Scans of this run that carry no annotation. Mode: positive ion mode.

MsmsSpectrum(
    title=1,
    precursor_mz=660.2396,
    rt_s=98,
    productMz=[660.2402, 559.2128, 588.2078, 89.0600, 461.2788, 545.2050, 587.2232, 603.2026, 604.2247, 605.2372, 620.2222, 191.0997, 281.2495, 387.2032, 499.2083, 511.2170, 512.1643, 515.1995, 536.2352, 542.1872, 543.1791, 544.1588, 556.1995, 561.2350, 569.1896, 574.1893, 598.1398, 600.2037],
    ab=[10000, 7500, 7500, 5000, 5000, 5000, 5000, 5000, 5000, 5000, 5000, 2500, 2500, 2500, 2500, 2500, 2500, 2500, 2500, 2500, 2500, 2500, 2500, 2500, 2500, 2500, 2500, 2500]
)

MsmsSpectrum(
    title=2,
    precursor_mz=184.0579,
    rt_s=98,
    productMz=[94.0712, 98.9859, 83.0513, 108.0177, 124.0382, 138.0956, 156.0601, 41.0461, 43.0212, 57.0732, 60.0452, 65.0386, 70.0688, 71.0592, 77.0414, 82.0414, 84.0777, 92.0433, 95.0496, 96.0455, 97.0009, 98.0625, 100.0584, 113.0854, 114.0243, 121.0267, 122.0600, 123.0791],
    ab=[10000, 10000, 6665, 6665, 6665, 6665, 6665, 3333, 3333, 3333, 3333, 3333, 3333, 3333, 3333, 3333, 3333, 3333, 3333, 3333, 3333, 3333, 3333, 3333, 3333, 3333, 3333, 3333]
)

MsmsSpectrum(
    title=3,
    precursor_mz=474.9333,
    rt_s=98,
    productMz=[394.9732, 474.9327, 470.2892, 157.0447, 171.1124, 203.1393, 268.1654, 339.2181, 392.9677, 393.9629, 435.3361, 453.3363],
    ab=[10000, 1118, 839, 559, 559, 559, 559, 559, 559, 559, 559, 559]
)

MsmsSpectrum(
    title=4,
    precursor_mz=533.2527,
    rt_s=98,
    productMz=[533.2488, 475.3187],
    ab=[10000, 77]
)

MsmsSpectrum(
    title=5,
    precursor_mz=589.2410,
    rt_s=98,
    productMz=[589.2339, 545.2476, 533.2455],
    ab=[10000, 111, 101]
)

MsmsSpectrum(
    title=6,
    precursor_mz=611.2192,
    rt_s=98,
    productMz=[589.2272],
    ab=[10000]
)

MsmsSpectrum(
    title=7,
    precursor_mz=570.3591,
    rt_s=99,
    productMz=[89.0614, 371.2282, 133.0919, 177.1163, 101.0603, 242.1444, 298.0949, 552.3319, 136.0670, 143.1177, 131.0747, 149.1102, 163.0426, 170.0918, 171.0756, 183.1514, 196.0973, 197.1317, 200.1243, 211.1012, 221.1344, 223.1177, 239.1361, 253.1254, 269.2135, 283.1664, 358.2180, 390.1786],
    ab=[10000, 8289, 2769, 2769, 2076, 2076, 2076, 2076, 1384, 1384, 692, 692, 692, 692, 692, 692, 692, 692, 692, 692, 692, 692, 692, 692, 692, 692, 692, 692]
)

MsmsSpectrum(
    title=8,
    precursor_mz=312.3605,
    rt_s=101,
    productMz=[136.0654, 312.3606],
    ab=[10000, 817]
)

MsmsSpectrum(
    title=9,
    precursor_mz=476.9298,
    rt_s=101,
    productMz=[396.9700, 89.0627, 133.0887, 394.9734, 476.9348, 104.0574, 45.0380, 90.0735, 134.0908, 161.0981, 174.0607, 177.1164, 178.1258, 250.0940, 288.1375, 289.1425, 353.1774, 460.2956, 72.0852, 73.0621, 87.0479, 129.1066, 179.0987, 180.0836, 183.0888, 186.1226, 189.1254, 203.1214],
    ab=[10000, 4275, 4109, 1268, 1268, 952, 634, 634, 634, 634, 634, 634, 634, 634, 634, 634, 634, 634, 317, 317, 317, 317, 317, 317, 317, 317, 317, 317]
)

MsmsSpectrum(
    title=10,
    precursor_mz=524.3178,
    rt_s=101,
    productMz=[524.3175, 298.0951, 506.3043, 136.0654, 396.9700, 480.3197, 462.3268, 191.1076, 110.1031, 126.0212, 128.0374, 133.0676, 135.0853, 171.0996, 177.1089, 183.0983, 194.0444, 227.1853, 233.1611, 281.9925, 412.0962, 426.2712, 442.9633, 443.9636, 444.2923, 459.1777, 470.2620, 471.2925],
    ab=[10000, 579, 529, 497, 390, 390, 234, 156, 78, 78, 78, 78, 78, 78, 78, 78, 78, 78, 78, 78, 78, 78, 78, 78, 78, 78, 78, 78]
)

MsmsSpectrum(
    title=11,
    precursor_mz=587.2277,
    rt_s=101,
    productMz=[587.2195, 543.2280],
    ab=[10000, 104]
)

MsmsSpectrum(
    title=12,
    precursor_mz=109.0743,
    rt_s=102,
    productMz=[54.0391, 65.0374, 82.0503, 81.0427, 40.0280, 41.0434, 42.0379, 53.0417, 55.0426, 66.0271, 67.0530, 93.0504, 94.0439],
    ab=[10000, 10000, 10000, 5000, 4286, 4286, 4286, 4286, 4286, 4286, 4286, 4286, 4286]
)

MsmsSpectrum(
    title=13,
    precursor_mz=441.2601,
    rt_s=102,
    productMz=[198.1471, 109.0997, 210.1487, 424.3060, 225.1288, 244.2042, 297.2583, 87.0465, 93.0721, 121.0653, 128.0754, 133.0870, 169.0743, 170.1523, 173.1052, 183.1171, 197.0962, 209.1659, 227.1660, 228.1520, 232.0700, 253.1275, 271.1282, 283.1639, 295.1228, 314.2781, 333.1682, 337.2177],
    ab=[10000, 8824, 8824, 7059, 5294, 5294, 5294, 3529, 3529, 3529, 3529, 3529, 3529, 3529, 3529, 3529, 3529, 3529, 3529, 3529, 3529, 3529, 3529, 3529, 3529, 3529, 3529, 3529]
)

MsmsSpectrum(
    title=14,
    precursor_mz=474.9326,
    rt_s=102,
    productMz=[394.9786, 474.9387, 249.1591, 392.9760, 210.1548, 240.1323, 393.9711, 441.3407, 458.1571],
    ab=[10000, 744, 558, 558, 372, 372, 372, 372, 372]
)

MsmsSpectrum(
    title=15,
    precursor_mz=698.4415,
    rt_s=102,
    productMz=[475.3154, 553.3229, 394.9842, 427.2986, 698.4341, 295.1083, 393.1598, 169.0981, 312.1915, 392.9731, 440.2550, 221.0799, 227.1406, 228.1286, 259.1412, 282.1763, 415.1252, 422.2216, 474.9417, 492.2091, 520.5142, 525.3279, 535.3242, 538.1957, 540.3757, 552.2557, 586.1984, 638.2413],
    ab=[10000, 6943, 6528, 6309, 4106, 3081, 3081, 2053, 2053, 2053, 2053, 1027, 1027, 1027, 1027, 1027, 1027, 1027, 1027, 1027, 1027, 1027, 1027, 1027, 1027, 1027, 1027, 1027]
)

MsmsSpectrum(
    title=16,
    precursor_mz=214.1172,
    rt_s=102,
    productMz=[56.0544, 141.0558, 41.0453, 55.0250, 69.0714, 83.0514, 95.0921, 97.0826, 109.1057, 125.0639, 140.0412, 155.0996, 157.0413, 170.0791, 197.0470, 42.0416, 46.0690, 58.0659, 70.0689, 81.0592, 82.0542, 84.0868, 85.0340, 87.0098, 91.0631, 94.0413, 96.0731, 99.0965],
    ab=[10000, 10000, 5000, 5000, 5000, 5000, 5000, 5000, 5000, 5000, 5000, 5000, 5000, 5000, 5000, 4285, 4285, 4285, 4285, 4285, 4285, 4285, 4285, 4285, 4285, 4285, 4285, 4285]
)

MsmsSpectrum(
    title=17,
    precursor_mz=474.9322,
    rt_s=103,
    productMz=[394.9789, 474.9298, 392.9846, 73.0909, 319.2203, 393.7594, 457.2074],
    ab=[10000, 975, 458, 306, 306, 306, 306]
)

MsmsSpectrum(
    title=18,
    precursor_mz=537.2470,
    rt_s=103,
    productMz=[537.2446, 281.0469, 282.0562, 416.0423, 509.2428, 147.0667, 504.0964],
    ab=[10000, 335, 255, 193, 166, 103, 76]
)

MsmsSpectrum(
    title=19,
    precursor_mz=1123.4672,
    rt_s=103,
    productMz=[537.2414, 587.2166],
    ab=[10000, 2198]
)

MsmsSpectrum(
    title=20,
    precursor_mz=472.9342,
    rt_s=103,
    productMz=[392.9763, 472.9322, 67.0554, 136.0670, 86.0960, 109.1013, 146.1241, 181.0542, 184.1113, 191.1037, 292.1011, 319.2178, 369.2869, 369.4246, 392.8481, 393.1434, 455.1695],
    ab=[10000, 1294, 647, 647, 323, 323, 323, 323, 323, 323, 323, 323, 323, 323, 323, 323, 323]
)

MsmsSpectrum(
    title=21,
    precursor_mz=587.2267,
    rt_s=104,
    productMz=[587.2200, 543.2316, 511.2076],
    ab=[10000, 111, 55]
)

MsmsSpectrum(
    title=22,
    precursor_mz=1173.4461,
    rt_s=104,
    productMz=[587.2234],
    ab=[10000]
)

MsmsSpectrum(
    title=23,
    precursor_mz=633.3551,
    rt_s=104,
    productMz=[633.3488, 396.9730, 89.0588, 221.1617, 417.2472, 445.2438, 477.3003, 544.2904, 133.0904, 139.1082, 146.0614, 171.0941, 178.1109, 239.1124, 245.1299, 289.1403, 314.1565, 317.1775, 332.1486, 394.9568, 397.2362, 427.2439, 516.3042, 526.2663, 529.1652, 533.1974, 542.2073, 557.1515],
    ab=[10000, 3684, 2456, 2456, 2456, 2456, 2456, 2456, 1228, 1228, 1228, 1228, 1228, 1228, 1228, 1228, 1228, 1228, 1228, 1228, 1228, 1228, 1228, 1228, 1228, 1228, 1228, 1228]
)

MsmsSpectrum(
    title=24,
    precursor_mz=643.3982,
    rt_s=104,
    productMz=[587.1998, 457.3008, 603.2100, 59.0509, 480.2830, 583.2530, 586.2400, 625.2163, 633.3665, 312.1969, 367.2026, 387.1980, 396.9673, 423.2131, 498.2672, 510.2234, 526.2018, 527.2112, 542.2138, 543.2221, 544.2936, 559.2066, 561.2056, 565.2509, 566.1600, 567.1870, 569.2236, 588.2083],
    ab=[10000, 7969, 3706, 2471, 2471, 2471, 2471, 2471, 2471, 1235, 1235, 1235, 1235, 1235, 1235, 1235, 1235, 1235, 1235, 1235, 1235, 1235, 1235, 1235, 1235, 1235, 1235, 1235]
)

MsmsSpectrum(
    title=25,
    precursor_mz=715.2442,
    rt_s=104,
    productMz=[587.2237, 603.1996, 457.2918, 575.2274, 715.2546, 392.2163, 436.2283, 453.3457, 514.1702, 525.1965, 543.2352, 544.2150, 559.1967, 569.2036, 586.2161, 589.2107, 590.1593, 614.2457, 619.2222, 643.2435, 658.2094, 660.2227, 671.2341, 551.2794, 553.2344, 556.1635, 563.1547, 563.4816],
    ab=[10000, 3315, 2211, 2211, 2211, 1105, 1105, 1105, 1105, 1105, 1105, 1105, 1105, 1105, 1105, 1105, 1105, 1105, 1105, 1105, 1105, 1105, 1105, 947, 947, 947, 947, 947]
)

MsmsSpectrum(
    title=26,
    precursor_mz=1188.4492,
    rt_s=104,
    productMz=[587.2169, 602.2233, 588.2083, 1188.4375, 589.2073, 715.4050, 561.2122, 585.2061, 601.2202, 603.2031, 715.2546, 55.9871, 103.0764, 173.1331, 183.1554, 194.1130, 313.2729, 344.2086, 375.2765, 472.5352, 496.3181, 500.7421, 525.1934, 527.2564, 532.0267, 602.5993, 602.9443, 605.4763],
    ab=[10000, 4827, 2303, 2303, 1536, 1536, 768, 768, 768, 768, 768, 658, 658, 658, 658, 658, 658, 658, 658, 658, 658, 658, 658, 658, 658, 658, 658, 658]
)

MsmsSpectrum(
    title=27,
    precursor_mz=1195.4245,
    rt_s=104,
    productMz=[1195.4139, 609.2061, 587.2203, 588.2287, 589.2311, 602.2337, 590.2139, 591.2523, 604.2148, 606.2095, 607.2237, 608.2145, 1188.2874, 1188.4084, 1188.7572, 446.9326, 476.1221, 478.1849, 496.9005, 533.2461, 563.7618, 586.2094, 597.2162, 598.2159, 605.2308, 620.0757, 623.9379, 645.2159],
    ab=[10000, 4751, 4268, 2100, 2100, 2100, 700, 700, 700, 700, 700, 700, 700, 700, 700, 600, 600, 600, 600, 600, 600, 600, 600, 600, 600, 600, 600, 600]
)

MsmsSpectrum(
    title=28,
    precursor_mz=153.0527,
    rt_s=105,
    productMz=[42.0379, 97.0730, 43.0342, 56.0523, 68.0533, 80.0189, 81.0593, 91.0591, 92.0515, 93.0790, 108.0514, 109.0412, 110.0339, 111.0371, 135.0968, 138.0792, 44.9843, 53.0469, 55.0583, 56.9534, 59.0617, 63.0258, 67.0232, 69.0294, 70.0419, 77.0415, 79.0576, 84.0018],
    ab=[10000, 10000, 5000, 5000, 5000, 5000, 5000, 5000, 5000, 5000, 5000, 5000, 5000, 5000, 5000, 5000, 4285, 4285, 4285, 4285, 4285, 4285, 4285, 4285, 4285, 4285, 4285, 4285]
)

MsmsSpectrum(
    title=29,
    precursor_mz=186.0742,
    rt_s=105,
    productMz=[84.0469, 126.0575],
    ab=[10000, 1021]
)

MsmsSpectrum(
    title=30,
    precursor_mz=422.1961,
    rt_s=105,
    productMz=[186.0595, 232.0681, 147.1213, 214.0517, 422.2019, 46.0690, 83.0860, 91.0591, 119.0852, 296.1017, 329.1716, 69.0341, 70.0666, 85.0638, 86.0986, 93.0722, 97.0328, 105.0748, 107.0561, 108.0500, 133.0628, 137.0837, 138.0858, 144.0726, 155.0122, 164.1050, 172.0439, 174.0608],
    ab=[10000, 6274, 1986, 1489, 1489, 993, 993, 993, 993, 993, 993, 497, 497, 497, 497, 497, 497, 497, 497, 497, 497, 497, 497, 497, 497, 497, 497, 497]
)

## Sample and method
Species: Haliotis discus hannai
Acquired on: ABI Sciex 5600 TripleTOF
This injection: material: hepatopancreas; treatment: 31 °C acute heat for 3 hours; acclimation: 30 °C for 62 days; method: positive ion mode, HILIC; chromatography: HILIC; Acquity UPLC BEH Amide (100 x 2.1mm, 1.7µm); heat exposure: group H exposure to 31°C for 3hours
Study: Metabolomics Adaptation of Juvenile Pacific Abalone Haliotis discus hannai to Heat Stress
